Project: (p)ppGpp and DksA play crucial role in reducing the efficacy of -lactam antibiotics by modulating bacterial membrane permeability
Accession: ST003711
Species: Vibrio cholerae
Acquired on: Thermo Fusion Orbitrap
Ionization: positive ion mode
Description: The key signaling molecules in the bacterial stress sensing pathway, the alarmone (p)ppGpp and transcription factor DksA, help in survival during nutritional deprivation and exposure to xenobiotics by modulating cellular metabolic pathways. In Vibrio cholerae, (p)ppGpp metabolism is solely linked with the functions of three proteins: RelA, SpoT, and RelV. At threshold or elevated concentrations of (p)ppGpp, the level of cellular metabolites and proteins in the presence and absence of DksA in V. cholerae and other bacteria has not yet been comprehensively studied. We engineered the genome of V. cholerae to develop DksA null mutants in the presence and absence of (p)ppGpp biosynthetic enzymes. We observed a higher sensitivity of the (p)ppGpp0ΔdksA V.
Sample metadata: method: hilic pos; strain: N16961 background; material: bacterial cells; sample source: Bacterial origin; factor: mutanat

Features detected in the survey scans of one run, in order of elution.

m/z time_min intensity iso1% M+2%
274.2741 20.02 1.8e4 - -
226.8208 20.02 1.5e4 - -
324.7405 20.02 1.3e4 - -
723.5138 20.02 1.2e4 - -
398.6731 20.02 9.1e3 - -
450.7206 20.02 4.8e3 - -
200.1839 20.02 4.6e3 - -
153.1387 20.05 1.8e4 - -
302.7507 20.05 1.6e4 - -
686.2006 20.05 1.1e4 - -
289.2375 20.05 6.3e3 - -
621.4493 20.05 6.0e3 - -
410.7204 20.05 5.8e3 - -
352.7620 20.05 5.5e3 - -
600.5201 20.08 1.2e4 - -
424.6969 20.08 6.0e3 - -
127.1231 20.08 5.9e3 - -
308.7719 20.08 5.7e3 - -
536.6036 20.08 4.7e3 - -
94.9297 20.11 4.3e4 - -
111.0918 20.11 8.9e3 - -
534.5591 20.11 6.7e3 - -
516.5878 20.11 4.6e3 - -
684.2031 20.14 2.6e4 55 -
400.6705 20.14 1.3e4 - -
649.4806 20.14 6.6e3 - -
366.7306 20.14 6.5e3 - -
408.7230 20.14 6.5e3 - -
687.2007 20.14 5.9e3 - -
372.7463 20.14 5.7e3 - -
456.6316 20.14 4.6e3 - -
759.2223 20.17 2.0e4 60 -
628.5513 20.17 1.3e4 40 -
382.6989 20.17 9.5e3 - -
72.0809 20.17 5.0e3 - -
269.8137 20.17 4.8e3 - -
758.2219 20.20 2.5e4 - -
163.1230 20.20 1.4e4 - -
442.6549 20.20 5.5e3 - -
221.1107 20.23 2.0e4 - -
304.2999 20.23 1.4e4 - -
562.6273 20.23 5.7e3 - -
300.7534 20.26 1.3e4 - -
761.2200 20.26 6.1e3 - -
292.7980 20.26 5.8e3 - -
192.1383 20.26 5.0e3 - -
328.7356 20.26 4.9e3 - -
657.5858 20.26 4.9e3 - -
144.1384 20.29 1.0e4 - -
833.2410 20.29 7.5e3 - -
310.3106 20.29 5.0e3 - -
316.7274 20.32 1.7e4 - -
219.1744 20.32 5.4e3 - -
588.6514 20.32 4.6e3 - -
656.5826 20.35 1.1e4 - -
378.6809 20.35 7.4e3 - -
426.6944 20.35 6.7e3 - -
286.7766 20.35 5.2e3 - -
448.6186 20.35 4.6e3 - -
244.7920 20.38 1.5e4 - -
326.7379 20.38 1.2e4 - -
834.2395 20.38 7.1e3 - -
258.2792 20.41 1.9e4 21 -
677.5116 20.41 5.9e3 - -
246.7896 20.41 5.6e3 - -
263.2493 20.41 5.1e3 - -
168.8622 20.44 9.2e3 - -
244.2636 20.44 8.7e3 - -
374.6861 20.44 8.0e3 - -
386.6939 20.44 7.3e3 - -
215.2231 20.44 6.0e3 - -
169.0374 20.44 5.5e3 - -
360.7093 20.44 5.4e3 - -
644.4682 20.44 4.7e3 - -
684.6137 20.47 9.4e3 60 -
458.6289 20.47 8.6e3 - -
546.6533 20.47 6.0e3 - -
230.2479 20.47 5.7e3 - -
434.3129 20.50 8.6e3 - -
453.1677 20.50 6.7e3 - -
832.2405 20.53 1.3e4 - -
392.6578 20.53 8.5e3 - -
249.1961 20.53 7.0e3 - -
500.6270 20.53 4.8e3 - -
268.2384 20.56 1.4e4 - -
384.6963 20.56 1.3e4 - -
304.7480 20.56 6.9e3 - -
698.2553 20.56 5.8e3 - -
334.1122 20.59 2.0e4 - -
318.7248 20.59 1.6e4 - -
254.2227 20.62 2.6e4 - -
376.6836 20.62 1.1e4 - -
320.7222 20.62 1.0e4 - -
368.7225 20.62 6.7e3 - -
227.2118 20.62 6.5e3 - -
247.1805 20.65 1.3e4 - -
228.8179 20.65 1.2e4 - -
558.5855 20.65 6.1e3 - -
118.0945 20.65 5.1e3 - -
456.6316 20.65 4.7e3 - -
